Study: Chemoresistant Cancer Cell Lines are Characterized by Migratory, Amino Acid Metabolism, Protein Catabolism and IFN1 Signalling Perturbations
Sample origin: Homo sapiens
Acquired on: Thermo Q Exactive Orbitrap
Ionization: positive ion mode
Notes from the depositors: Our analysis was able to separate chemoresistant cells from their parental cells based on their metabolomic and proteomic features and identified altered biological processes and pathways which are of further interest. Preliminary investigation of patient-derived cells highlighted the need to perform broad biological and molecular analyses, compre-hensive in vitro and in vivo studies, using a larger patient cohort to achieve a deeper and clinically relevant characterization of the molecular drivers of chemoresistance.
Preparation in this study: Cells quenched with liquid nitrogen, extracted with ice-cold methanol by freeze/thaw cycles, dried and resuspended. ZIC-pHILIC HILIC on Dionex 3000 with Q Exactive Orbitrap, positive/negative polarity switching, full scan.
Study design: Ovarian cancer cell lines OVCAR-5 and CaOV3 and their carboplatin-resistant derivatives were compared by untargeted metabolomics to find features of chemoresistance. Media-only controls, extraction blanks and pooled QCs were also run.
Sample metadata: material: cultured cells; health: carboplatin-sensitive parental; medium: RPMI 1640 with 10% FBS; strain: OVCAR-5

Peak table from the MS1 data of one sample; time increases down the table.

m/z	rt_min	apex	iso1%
147.026	0.14	8.0e5	-
144.966	0.23	1.7e6	-
145.001	0.28	2.8e6	-
146.999	0.28	1.2e6	-
144.960	0.29	3.2e6	-
144.963	0.37	2.0e6	-
146.961	0.37	9.4e5	-
145.003	0.38	2.2e6	-
147.001	0.38	9.3e5	-
215.035	0.38	6.1e5	-
233.924	0.40	8.0e5	-
279.159	0.41	6.4e5	-
146.974	0.43	6.3e5	-
209.165	0.44	6.2e5	-
376.747	0.44	6.2e5	-
212.106	0.46	6.0e5	-
597.639	0.47	5.9e5	-
145.007	0.50	1.4e6	-
144.961	0.53	2.3e6	-
146.958	0.53	1.1e6	-
233.924	0.55	8.0e5	-
151.097	0.55	6.0e5	-
144.957	0.60	9.6e5	-
249.185	0.60	5.6e5	-
250.051	0.66	5.4e5	-
144.963	0.67	2.1e6	-
684.572	0.67	6.8e5	-
224.128	0.67	5.6e5	-
235.938	0.73	8.4e5	-
145.005	0.75	2.2e6	-
145.001	0.79	2.7e6	-
146.958	0.79	9.6e5	-
331.813	0.84	6.2e5	-
144.960	0.85	1.9e6	-
144.938	0.88	1.3e6	-
277.229	0.88	5.7e5	-
146.961	0.90	1.1e6	-
144.966	0.91	1.8e6	-
147.000	0.91	1.3e6	-
335.809	0.91	6.4e5	-
421.055	0.91	6.4e5	-
233.924	0.94	8.8e5	-
233.939	1.04	1.0e6	-
326.823	1.05	5.5e5	-
340.739	1.07	5.5e5	-
145.001	1.10	3.4e6	-
146.996	1.11	1.4e6	-
146.964	1.13	7.8e5	-
227.677	1.14	6.2e5	-
147.004	1.17	9.8e5	-
212.085	1.17	5.8e5	-
144.963	1.22	2.4e6	-
146.961	1.22	1.1e6	-
422.744	1.25	6.7e5	-
209.165	1.25	5.5e5	-
145.006	1.26	1.8e6	-
421.055	1.26	5.5e5	-
256.059	1.29	5.5e5	-
233.939	1.34	9.3e5	-
224.128	1.34	5.8e5	-
287.815	1.34	5.6e5	-
145.026	1.35	1.4e6	-
144.975	1.37	2.0e6	-
331.724	1.42	6.4e5	-
146.933	1.43	7.0e5	-
114.091	1.43	6.2e5	-
461.684	1.43	6.0e5	-
235.938	1.45	8.1e5	-
144.928	1.46	6.0e5	-
145.004	1.48	1.7e6	-
147.003	1.49	7.1e5	-
146.936	1.49	5.5e5	-
335.809	1.51	6.8e5	-
324.806	1.54	5.4e5	-
145.007	1.55	1.1e6	-
209.165	1.58	5.5e5	-
144.938	1.60	1.4e6	-
144.974	1.63	2.0e6	-
331.254	1.63	7.6e5	-
333.811	1.73	8.1e5	-
233.934	1.73	6.8e5	-
329.845	1.73	6.0e5	-
147.004	1.75	9.4e5	-
193.095	1.78	6.0e5	-
597.639	1.83	6.5e5	-
145.869	1.87	6.3e5	-
227.677	1.87	5.5e5	-
144.964	1.89	2.3e6	-
331.254	1.92	7.8e5	-
145.002	1.96	3.0e6	-
144.960	1.96	2.2e6	-
147.000	1.96	1.4e6	-
501.716	1.98	6.2e5	-
229.181	2.01	7.3e5	-
145.031	2.02	1.3e6	-
147.029	2.02	6.6e5	-
419.057	2.07	5.8e5	-
144.965	2.08	2.3e6	-
461.684	2.08	8.4e5	-
150.112	2.08	7.8e5	-
326.823	2.08	5.6e5	-
233.939	2.10	8.5e5	-
212.106	2.10	5.4e5	-
351.752	2.11	6.5e5	-
147.003	2.17	1.3e6	-
233.924	2.17	9.2e5	-
335.809	2.17	5.7e5	-
145.000	2.21	2.9e6	-
144.960	2.21	2.2e6	-
145.025	2.25	8.6e5	-
422.744	2.28	5.9e5	-
147.003	2.31	8.9e5	-
289.097	2.31	7.3e5	-
215.035	2.31	5.8e5	-
145.007	2.33	1.1e6	-
233.934	2.34	7.0e5	-
507.710	2.34	6.8e5	-
145.027	2.36	1.5e6	-
256.059	2.39	6.2e5	-
599.402	2.40	6.6e5	-
151.097	2.40	6.5e5	-
702.496	2.40	5.7e5	-
146.992	2.43	2.0e6	-
233.939	2.43	8.4e5	-
250.051	2.46	5.6e5	-
376.748	2.46	5.5e5	-
463.682	2.49	6.9e5	-
144.960	2.54	2.4e6	-
147.000	2.54	1.7e6	-
146.958	2.54	1.1e6	-
331.254	2.54	8.4e5	-
233.954	2.54	7.5e5	-
145.011	2.54	5.6e5	-
249.185	2.55	6.0e5	-
171.149	2.55	5.5e5	-
501.715	2.57	6.2e5	-
212.106	2.57	6.0e5	-
141.114	2.58	1.5e6	-
144.103	2.58	6.2e5	-
419.056	2.58	5.6e5	-
144.965	2.63	2.8e6	-
147.003	2.63	1.1e6	-
144.934	2.69	1.1e6	-
144.960	2.71	2.4e6	-
147.000	2.71	1.8e6	-
145.030	2.71	1.3e6	-
146.959	2.71	1.2e6	-
145.007	2.71	9.1e5	-
233.954	2.71	7.5e5	-
240.794	2.80	6.6e5	-
112.087	2.81	1.6e6	-
227.187	2.81	5.9e5	-
250.118	2.81	5.7e5	-
144.964	2.83	1.7e6	-
146.961	2.83	8.0e5	-
233.939	2.83	7.6e5	-
233.924	2.83	6.7e5	-
424.742	2.84	5.7e5	-
144.967	2.86	2.4e6	-
145.026	2.86	1.3e6	-
146.964	2.86	1.1e6	-
329.845	2.86	6.1e5	-
326.823	2.86	5.7e5	-
351.250	2.87	1.1e6	-
212.085	2.87	5.8e5	-
702.496	2.89	5.7e5	-
145.005	2.90	2.7e6	-
147.004	2.90	1.2e6	-
239.139	2.90	8.1e5	-
144.104	2.90	5.5e5	-
151.097	2.95	5.6e5	-
797.530	2.96	8.3e5	-
840.567	2.99	2.6e6	-
775.548	2.99	1.5e6	79
884.541	2.99	1.2e6	85
810.527	2.99	9.3e5	-
597.638	2.99	7.7e5	-
520.355	2.99	7.3e5	-
812.543	3.01	1.5e6	-
679.436	3.01	1.0e6	-
215.035	3.01	9.7e5	-
677.419	3.01	9.3e5	-
778.558	3.01	8.0e5	-
836.541	3.01	7.2e5	72
227.187	3.01	5.8e5	-
764.542	3.02	3.3e6	47
651.403	3.02	2.5e6	40
475.297	3.02	2.3e6	45
339.289	3.02	1.6e6	-
738.527	3.02	1.2e6	-
906.604	3.02	1.2e6	53
589.646	3.02	1.2e6	-
682.574	3.02	1.1e6	-
577.519	3.02	1.1e6	-
814.556	3.02	1.0e6	73
904.589	3.04	1.8e6	53
369.351	3.04	1.8e6	-
760.512	3.04	1.5e6	-
854.571	3.04	1.4e6	-
902.574	3.04	1.4e6	56
